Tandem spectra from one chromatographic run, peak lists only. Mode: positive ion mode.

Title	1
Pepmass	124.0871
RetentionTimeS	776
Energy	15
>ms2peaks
100.0865 | 250
100.9172 | 234
103.9941 | 219
106.0665 | 312
113.9909 | 328
121.9443 | 375
124.0877 | 1000
$$$$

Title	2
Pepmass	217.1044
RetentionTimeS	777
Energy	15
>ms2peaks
118.0560 | 292
123.0675 | 631
128.0560 | 446
133.0730 | 261
135.0899 | 292
136.0860 | 261
143.0733 | 323
144.0800 | 308
146.1005 | 1000
149.0842 | 292
161.1095 | 692
166.0747 | 400
173.0994 | 338
174.1042 | 292
176.1195 | 461
177.1152 | 446
185.0775 | 231
190.0606 | 554
$$$$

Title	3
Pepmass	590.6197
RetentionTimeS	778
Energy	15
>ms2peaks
114.8917 | 536
123.9454 | 536
125.9379 | 268
158.9654 | 536
174.0051 | 375
174.7947 | 411
176.9908 | 643
182.0831 | 588
232.0931 | 571
232.8983 | 268
250.8674 | 250
250.9989 | 464
263.9135 | 303
270.9793 | 393
286.8193 | 696
314.2093 | 250
318.1441 | 303
320.3026 | 428
320.8590 | 571
357.1789 | 268
401.9912 | 250
411.1727 | 339
439.7642 | 268
446.3296 | 303
456.5444 | 447
457.3160 | 464
473.9876 | 286
508.2774 | 1000
516.9261 | 375
541.9292 | 268
552.7414 | 303
566.3397 | 929
$$$$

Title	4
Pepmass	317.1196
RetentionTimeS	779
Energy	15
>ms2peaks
138.0799 | 219
147.0853 | 118
151.1253 | 197
176.1427 | 173
180.9055 | 227
207.0886 | 268
229.1211 | 126
233.1631 | 156
260.1422 | 181
286.0837 | 118
299.1327 | 150
317.1189 | 1000
$$$$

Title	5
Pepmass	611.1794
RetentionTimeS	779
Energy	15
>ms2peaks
106.9488 | 143
122.9246 | 1000
147.0640 | 150
147.0686 | 210
169.0795 | 197
221.0853 | 231
223.0806 | 544
226.9521 | 272
227.2026 | 245
249.2085 | 150
258.2259 | 177
260.8636 | 204
265.0188 | 150
266.9971 | 381
267.9968 | 306
281.0497 | 286
282.2874 | 292
283.0501 | 292
283.2651 | 170
307.1186 | 313
316.1394 | 177
326.8096 | 129
354.3435 | 163
355.0671 | 349
355.0760 | 161
356.0660 | 186
356.0726 | 351
384.1640 | 190
400.9862 | 306
415.0374 | 252
430.2479 | 156
463.0239 | 231
490.0669 | 320
546.9453 | 259
580.2940 | 449
580.6618 | 428
$$$$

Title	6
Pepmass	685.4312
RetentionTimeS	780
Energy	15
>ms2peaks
100.8895 | 41
135.0100 | 59
207.0304 | 70
221.0836 | 97
222.0822 | 53
260.9289 | 44
267.9980 | 45
281.0533 | 89
284.0547 | 51
295.9056 | 42
302.2034 | 43
311.9683 | 48
338.7831 | 68
341.0111 | 84
341.0187 | 142
342.0123 | 132
342.0188 | 57
344.0135 | 54
355.0641 | 73
355.0731 | 186
356.0738 | 58
357.0684 | 45
397.3271 | 45
397.3423 | 53
429.0871 | 64
430.0827 | 53
431.0778 | 104
438.1468 | 41
486.3410 | 41
494.3844 | 45
579.5794 | 45
604.5848 | 46
606.1581 | 56
610.4949 | 42
620.8984 | 50
685.4313 | 1000
$$$$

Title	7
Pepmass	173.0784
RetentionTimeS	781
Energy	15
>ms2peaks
117.0678 | 816
119.0578 | 306
120.0787 | 449
121.1276 | 428
129.0587 | 408
130.0628 | 347
131.0886 | 367
132.0804 | 1000
133.0780 | 306
136.1006 | 367
158.0971 | 306
159.0889 | 589
159.0944 | 494
160.0877 | 388
$$$$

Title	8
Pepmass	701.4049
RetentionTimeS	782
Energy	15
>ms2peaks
124.9219 | 63
139.9157 | 58
148.9696 | 47
158.9656 | 69
198.9542 | 49
218.9177 | 51
226.9541 | 54
286.9405 | 49
300.2898 | 71
315.9867 | 47
361.2217 | 60
387.9189 | 51
409.2498 | 60
410.8218 | 56
442.2739 | 60
447.6661 | 98
461.7506 | 80
463.7118 | 71
480.7229 | 54
519.8470 | 71
522.6362 | 80
527.1848 | 49
536.7256 | 60
543.8929 | 71
555.9155 | 69
560.1445 | 49
570.9562 | 83
624.8046 | 132
629.3275 | 49
634.9592 | 76
658.6094 | 78
661.3963 | 56
674.7067 | 74
685.0237 | 54
694.7950 | 51
701.4066 | 1000
$$$$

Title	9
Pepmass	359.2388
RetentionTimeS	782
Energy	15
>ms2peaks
104.9884 | 25
114.0905 | 22
122.9286 | 33
132.9887 | 23
143.0837 | 23
153.0345 | 22
158.0294 | 28
226.1077 | 22
250.1099 | 36
259.0977 | 41
263.0988 | 34
268.2986 | 38
282.1866 | 20
283.1419 | 20
284.8121 | 41
287.1015 | 34
303.1424 | 23
315.1415 | 23
331.1959 | 20
333.1504 | 22
354.1626 | 29
355.8880 | 45
359.2401 | 1000
$$$$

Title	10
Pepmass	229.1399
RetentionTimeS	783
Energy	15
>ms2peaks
112.0717 | 416
116.0513 | 811
117.0540 | 540
131.0551 | 483
132.0830 | 639
142.0836 | 467
158.0928 | 565
162.1168 | 737
172.0852 | 639
174.1295 | 467
184.1120 | 467
190.0936 | 540
196.8559 | 442
203.1158 | 835
225.0159 | 489
229.1388 | 1000
$$$$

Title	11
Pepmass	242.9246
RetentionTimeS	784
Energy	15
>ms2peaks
109.0796 | 1000
113.0487 | 672
133.0780 | 621
134.0687 | 569
148.0903 | 604
149.9727 | 345
155.1037 | 586
162.1968 | 466
164.9502 | 395
169.9381 | 328
177.1973 | 393
178.8556 | 1000
181.0114 | 359
185.0862 | 445
185.0913 | 839
185.1096 | 586
186.1250 | 586
186.2070 | 414
188.0951 | 638
188.1461 | 379
190.8025 | 345
195.8370 | 552
205.9301 | 483
206.0105 | 328
210.8637 | 535
211.1314 | 448
212.0899 | 448
215.0437 | 448
220.0785 | 466
223.0809 | 586
223.9747 | 500
224.1245 | 362
228.0258 | 414
230.1876 | 345
236.7776 | 396
238.9423 | 638
$$$$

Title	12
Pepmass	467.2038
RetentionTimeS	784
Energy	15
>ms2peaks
112.8961 | 125
123.0481 | 234
152.0212 | 218
164.9948 | 201
173.1280 | 159
193.9022 | 226
197.0586 | 284
198.9666 | 351
218.8645 | 301
224.0305 | 167
227.1988 | 142
242.9546 | 443
255.9050 | 502
262.8671 | 134
265.2537 | 226
266.0468 | 125
275.3248 | 393
287.2100 | 134
303.0426 | 234
311.0885 | 435
312.7369 | 192
323.9279 | 151
324.0143 | 268
333.8682 | 243
335.0812 | 218
338.0590 | 125
338.9213 | 142
355.0767 | 397
355.0836 | 515
361.8756 | 326
404.1982 | 134
414.3312 | 142
429.2673 | 134
440.7069 | 218
446.5172 | 167
467.2081 | 1000
$$$$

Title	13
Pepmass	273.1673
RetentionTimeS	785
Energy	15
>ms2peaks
125.0433 | 68
130.1534 | 60
133.1401 | 64
140.1641 | 76
161.1354 | 57
165.0663 | 155
181.0937 | 53
188.1251 | 95
197.1170 | 57
202.1255 | 64
215.1148 | 76
216.1748 | 61
220.1328 | 57
221.9276 | 151
225.1340 | 106
228.0674 | 72
230.1098 | 99
231.0920 | 155
232.1543 | 99
273.1668 | 1000
$$$$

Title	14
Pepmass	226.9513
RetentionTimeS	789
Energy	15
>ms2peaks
105.1015 | 513
114.0266 | 744
114.0377 | 332
118.9576 | 461
125.0082 | 423
128.9234 | 359
130.0014 | 372
131.0754 | 461
132.1081 | 385
135.1296 | 449
135.1801 | 461
135.8749 | 487
135.9751 | 346
138.9053 | 500
142.0632 | 614
142.0857 | 346
148.1151 | 590
149.0903 | 396
150.0966 | 359
163.1289 | 333
163.9776 | 1000
166.1311 | 539
166.1626 | 449
168.0274 | 603
168.1203 | 410
169.0891 | 372
171.8897 | 346
185.8836 | 333
190.1091 | 615
190.7795 | 436
200.2109 | 539
205.8693 | 603
211.0077 | 500
213.1137 | 500
215.1182 | 359
222.0988 | 359
$$$$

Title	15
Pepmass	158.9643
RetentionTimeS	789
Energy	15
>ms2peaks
101.9316 | 750
104.8997 | 666
117.0647 | 1000
118.0655 | 625
120.0789 | 609
143.0718 | 583
147.0663 | 666
147.0774 | 791
$$$$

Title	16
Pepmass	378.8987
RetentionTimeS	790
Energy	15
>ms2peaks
106.9526 | 584
107.0331 | 708
108.0698 | 521
132.9989 | 497
184.8852 | 292
184.9788 | 334
201.0487 | 521
209.7698 | 479
221.1055 | 521
235.1343 | 396
241.1021 | 646
242.7441 | 313
242.8717 | 292
257.1461 | 396
280.1408 | 1000
318.2211 | 417
318.3857 | 396
334.2233 | 479
338.9630 | 438
339.1931 | 313
347.0137 | 542
$$$$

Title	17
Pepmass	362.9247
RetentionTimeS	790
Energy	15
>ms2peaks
117.0552 | 326
121.0771 | 651
158.0334 | 512
160.9690 | 651
179.9909 | 465
184.8868 | 512
211.1237 | 531
225.1112 | 372
235.1077 | 326
235.1246 | 372
245.0205 | 419
271.2327 | 1000
353.4319 | 442
$$$$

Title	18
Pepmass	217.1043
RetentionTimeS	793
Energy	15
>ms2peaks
107.0834 | 326
108.0843 | 490
121.0747 | 379
122.0583 | 755
130.0675 | 326
130.1235 | 551
142.0642 | 347
146.0928 | 469
158.0206 | 408
159.0508 | 306
159.0645 | 551
160.1067 | 306
172.9060 | 633
175.9843 | 633
177.1039 | 301
181.8164 | 286
189.1248 | 388
190.1630 | 1000
217.1059 | 428
$$$$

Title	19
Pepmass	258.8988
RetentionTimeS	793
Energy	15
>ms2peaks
103.9572 | 612
112.9579 | 796
115.0564 | 1000
123.0927 | 796
125.0947 | 837
125.1094 | 306
128.0595 | 633
129.8462 | 428
133.0707 | 326
159.0118 | 571
161.0966 | 469
168.8375 | 306
176.0930 | 306
177.0605 | 326
180.1243 | 326
196.1153 | 388
204.1391 | 694
218.0710 | 796
$$$$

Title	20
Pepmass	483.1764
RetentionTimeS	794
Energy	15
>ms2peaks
125.8757 | 70
129.0583 | 56
198.1874 | 70
201.8471 | 73
204.0607 | 61
212.9759 | 50
216.8178 | 44
240.8589 | 70
271.0515 | 53
295.1611 | 85
317.3161 | 67
325.1800 | 47
332.8582 | 67
349.1786 | 61
369.4196 | 82
370.9445 | 50
371.0567 | 114
394.4439 | 91
394.8277 | 50
400.0458 | 99
441.3001 | 67
441.3353 | 91
483.1774 | 1000
$$$$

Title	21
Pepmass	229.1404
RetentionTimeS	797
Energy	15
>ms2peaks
105.8463 | 320
106.9172 | 320
110.0743 | 751
110.8850 | 505
112.0463 | 333
113.1408 | 356
114.1082 | 370
119.0248 | 456
120.8905 | 357
121.9958 | 480
131.0716 | 320
140.0566 | 739
148.0863 | 1000
148.0904 | 860
148.1113 | 320
149.8634 | 333
154.8294 | 320
154.8855 | 333
156.8009 | 345
158.0937 | 431
158.1281 | 493
161.9854 | 505
170.0271 | 345
176.1572 | 431
180.2254 | 604
187.0376 | 764
187.2178 | 431
188.1467 | 530
189.1335 | 480
199.2225 | 370
201.8867 | 518
203.9733 | 333
210.1234 | 456
217.0673 | 394
218.0785 | 382
229.1402 | 850
$$$$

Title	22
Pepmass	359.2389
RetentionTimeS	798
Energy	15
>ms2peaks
108.0702 | 37
109.0110 | 32
119.0881 | 98
121.0899 | 67
142.0761 | 47
169.0832 | 34
172.7926 | 26
177.0600 | 50
209.0790 | 61
214.9008 | 24
227.0267 | 43
236.1003 | 45
244.8648 | 29
249.0438 | 35
262.1069 | 34
299.1887 | 24
301.1198 | 30
319.1621 | 24
333.2892 | 27
347.9691 | 56
359.2395 | 1000
$$$$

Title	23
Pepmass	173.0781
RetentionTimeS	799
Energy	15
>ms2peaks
100.1122 | 963
105.0721 | 381
106.0646 | 333
108.0691 | 481
130.0680 | 1000
132.0804 | 519
142.0511 | 315
156.0778 | 296
157.0479 | 352
157.0748 | 444
157.0877 | 537
158.0990 | 278
$$$$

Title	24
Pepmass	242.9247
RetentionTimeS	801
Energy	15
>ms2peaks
104.9648 | 62
110.0861 | 46
116.0559 | 55
120.0356 | 44
124.0870 | 1000
132.1206 | 49
133.0628 | 56
133.9027 | 45
134.0974 | 49
136.1681 | 95
141.8939 | 55
148.0866 | 127
152.1671 | 48
156.9192 | 51
159.0354 | 58
159.0999 | 44
164.8154 | 47
173.1282 | 62
173.1540 | 48
173.8053 | 49
188.1478 | 65
189.1168 | 81
193.8515 | 100
196.0058 | 46
197.8204 | 137
200.0446 | 53
202.0457 | 46
202.0644 | 58
203.9920 | 46
206.1874 | 49
213.8228 | 46
216.8026 | 78
222.0267 | 60
226.0964 | 97
230.1019 | 69
239.0106 | 46
$$$$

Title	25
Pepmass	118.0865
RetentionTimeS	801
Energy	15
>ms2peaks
105.9572 | 806
106.0647 | 602
109.0749 | 638
115.8840 | 545
118.0864 | 1000
$$$$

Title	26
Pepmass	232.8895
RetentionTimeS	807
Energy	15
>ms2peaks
106.0651 | 444
107.8976 | 352
107.9303 | 722
113.9407 | 296
120.9545 | 259
131.0951 | 328
132.9031 | 1000
133.0732 | 259
134.8925 | 389
135.0502 | 370
135.1166 | 426
135.8938 | 667
135.9284 | 332
136.8771 | 871
150.9151 | 370
150.9505 | 296
154.9047 | 278
154.9678 | 667
170.9127 | 278
173.9299 | 407
175.9204 | 278
187.9722 | 426
215.9016 | 389
217.0489 | 296
$$$$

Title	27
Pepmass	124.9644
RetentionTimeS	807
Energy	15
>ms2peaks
109.9688 | 1000
$$$$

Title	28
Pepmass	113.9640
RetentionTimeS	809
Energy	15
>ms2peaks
103.4443 | 560
103.8057 | 710
110.7747 | 1000
$$$$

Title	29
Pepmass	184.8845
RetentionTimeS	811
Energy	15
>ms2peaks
101.9496 | 513
102.9564 | 314
127.0514 | 248
142.9209 | 281
143.9194 | 344
143.9230 | 1000
144.1390 | 414
145.9143 | 298
147.9823 | 397
158.1201 | 278
$$$$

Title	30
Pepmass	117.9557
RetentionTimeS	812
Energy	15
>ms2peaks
102.0254 | 500
108.9242 | 1000
114.1021 | 515
$$$$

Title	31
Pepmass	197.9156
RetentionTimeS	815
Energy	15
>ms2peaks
112.9419 | 1000
112.9604 | 326
113.0688 | 522
113.9638 | 326
114.9534 | 326
162.9632 | 369
$$$$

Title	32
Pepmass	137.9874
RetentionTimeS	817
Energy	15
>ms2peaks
100.0136 | 731
100.9539 | 577
109.0520 | 1000
111.9994 | 769
120.0388 | 577
132.0347 | 923
$$$$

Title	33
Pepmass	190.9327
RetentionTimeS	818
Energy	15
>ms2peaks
111.9678 | 951
112.0069 | 488
114.9635 | 366
123.9557 | 634
127.9789 | 512
128.1574 | 415
135.0422 | 1000
144.8700 | 390
150.9137 | 951
$$$$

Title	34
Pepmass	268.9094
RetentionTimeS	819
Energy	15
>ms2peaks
112.9003 | 827
132.9030 | 253
136.9202 | 213
142.9215 | 305
143.8689 | 200
145.9156 | 200
146.9135 | 240
149.9065 | 1000
161.9047 | 640
162.8765 | 253
164.9248 | 187
166.8672 | 480
166.8932 | 267
166.9267 | 169
166.9328 | 865
169.2144 | 560
170.8860 | 493
178.9003 | 333
185.8835 | 626
192.9160 | 253
197.0429 | 213
210.8791 | 240
213.9880 | 347
225.8690 | 200
229.0884 | 200
232.8895 | 333
$$$$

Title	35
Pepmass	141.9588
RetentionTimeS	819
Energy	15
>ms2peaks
100.9542 | 519
113.4659 | 461
115.4065 | 904
124.6856 | 346
132.8275 | 1000
$$$$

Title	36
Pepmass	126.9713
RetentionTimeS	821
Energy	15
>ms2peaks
111.2321 | 1000
$$$$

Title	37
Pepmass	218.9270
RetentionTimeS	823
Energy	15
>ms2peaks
118.0762 | 429
118.9218 | 571
120.9184 | 429
120.9376 | 824
132.9068 | 457
136.9316 | 943
137.0989 | 429
143.9260 | 571
146.9188 | 429
187.0403 | 429
187.8534 | 1000
207.1034 | 400
209.8711 | 743
$$$$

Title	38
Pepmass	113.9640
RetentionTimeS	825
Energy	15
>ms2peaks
104.1932 | 1000
104.8235 | 750
110.4446 | 469
$$$$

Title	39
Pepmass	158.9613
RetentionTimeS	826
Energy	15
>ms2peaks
120.0826 | 739
145.0448 | 1000
$$$$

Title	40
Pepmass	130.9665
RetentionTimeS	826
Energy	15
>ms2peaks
105.0480 | 1000
$$$$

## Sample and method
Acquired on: Waters SYNAPT G2-S
